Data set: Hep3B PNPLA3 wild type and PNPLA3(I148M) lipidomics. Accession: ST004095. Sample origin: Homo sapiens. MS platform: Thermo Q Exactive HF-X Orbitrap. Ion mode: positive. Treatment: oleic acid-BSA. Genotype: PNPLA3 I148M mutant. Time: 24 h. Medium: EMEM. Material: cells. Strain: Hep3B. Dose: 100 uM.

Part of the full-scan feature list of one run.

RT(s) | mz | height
1296 | 540.4471 | 9.2e5
1296 | 644.4942 | 9.1e5
1297 | 1826.6387 | 1.7e6
1297 | 704.6305 | 1.6e6
1297 | 468.3893 | 9.2e5
1297 | 226.9648 | 8.2e5
1298 | 914.8861 | 3.7e6
1298 | 898.9178 | 3.1e6
1298 | 915.9020 | 2.2e6
1298 | 967.8797 | 2.0e6
1298 | 1801.6218 | 1.9e6
1298 | 226.7077 | 1.3e6
1298 | 989.8475 | 1.2e6
1298 | 226.9586 | 9.9e5
1298 | 746.5636 | 8.6e5
1298 | 747.6637 | 8.2e5
1298 | 204.0979 | 6.8e5
1299 | 927.7770 | 6.6e6
1299 | 948.8903 | 5.4e6
1299 | 578.5221 | 2.8e6
1299 | 658.5095 | 1.3e6
1299 | 707.6063 | 1.2e6
1299 | 282.2789 | 1.1e6
1299 | 438.3787 | 1.0e6
1299 | 234.0971 | 7.1e5
1299 | 352.2456 | 7.9e5
1299 | 672.5266 | 7.6e5
1299 | 504.0414 | 7.3e5
1300 | 901.7631 | 4.9e6
1300 | 551.5033 | 3.2e6
1300 | 888.5307 | 2.2e6
1300 | 873.2357 | 1.9e6
1300 | 1022.9116 | 1.6e6
1300 | 889.5448 | 1.3e6
1301 | 921.8663 | 5.1e6
1301 | 663.6080 | 4.6e6
1301 | 1352.2958 | 2.6e6
1301 | 381.3515 | 2.2e6
1301 | 391.2839 | 1.1e6
1301 | 313.1433 | 7.8e5
1301 | 723.5105 | 6.8e5
1302 | 758.6807 | 5.1e6
1302 | 383.3670 | 3.6e6
1302 | 1331.2255 | 3.5e6
1302 | 680.6342 | 2.9e6
1303 | 367.2860 | 4.5e6
1303 | 371.4348 | 4.4e6
1303 | 674.6717 | 3.7e6
1303 | 372.4466 | 1.4e6
1304 | 1309.2515 | 6.9e6
1304 | 219.7606 | 2.3e6
1304 | 235.2419 | 2.2e6
1304 | 737.6955 | 2.0e6
1304 | 219.8723 | 1.5e6
1304 | 219.6494 | 1.4e6
1305 | 201.1638 | 7.3e6
1305 | 219.2107 | 6.9e6
1305 | 217.1950 | 5.7e6
1305 | 313.2887 | 5.1e6
1305 | 261.2575 | 5.1e6
1305 | 651.6069 | 4.2e6
1305 | 299.2731 | 4.1e6
1305 | 285.2574 | 4.1e6
1305 | 221.2263 | 3.9e6
1305 | 214.4741 | 3.8e6
1305 | 245.2262 | 3.6e6
1305 | 205.1950 | 3.2e6
1305 | 386.3777 | 2.8e6
1305 | 327.3044 | 2.6e6
1305 | 207.2106 | 2.1e6
1305 | 241.1950 | 1.4e6
1305 | 231.2106 | 1.4e6
1305 | 330.0539 | 1.1e6
1305 | 302.7888 | 1.1e6
1305 | 219.6547 | 9.2e5
1306 | 218.9777 | 4.4e6
1306 | 219.0892 | 3.6e6
1306 | 218.8662 | 3.5e6
1306 | 255.2105 | 2.4e6
1306 | 218.9844 | 1.9e6
1306 | 218.1984 | 1.6e6
1306 | 219.0958 | 1.6e6
1306 | 329.8027 | 1.6e6
1306 | 249.2574 | 1.0e6
1307 | 369.4871 | 2.3e6
1307 | 271.2418 | 1.7e6
1308 | 746.6581 | 3.7e6
1308 | 1324.1823 | 3.5e6
1308 | 1305.3395 | 1.6e6
1309 | 673.5888 | 2.3e6
1309 | 1028.9176 | 8.7e5
1309 | 1333.2506 | 3.6e6
1309 | 998.9110 | 1.8e6
1309 | 925.8181 | 1.0e6
1309 | 725.6098 | 9.8e5
1310 | 1300.2628 | 3.2e6
1310 | 1397.2822 | 3.1e6
1310 | 1276.1928 | 2.5e6
1310 | 1958.8397 | 1.8e6
1310 | 890.8534 | 1.3e6
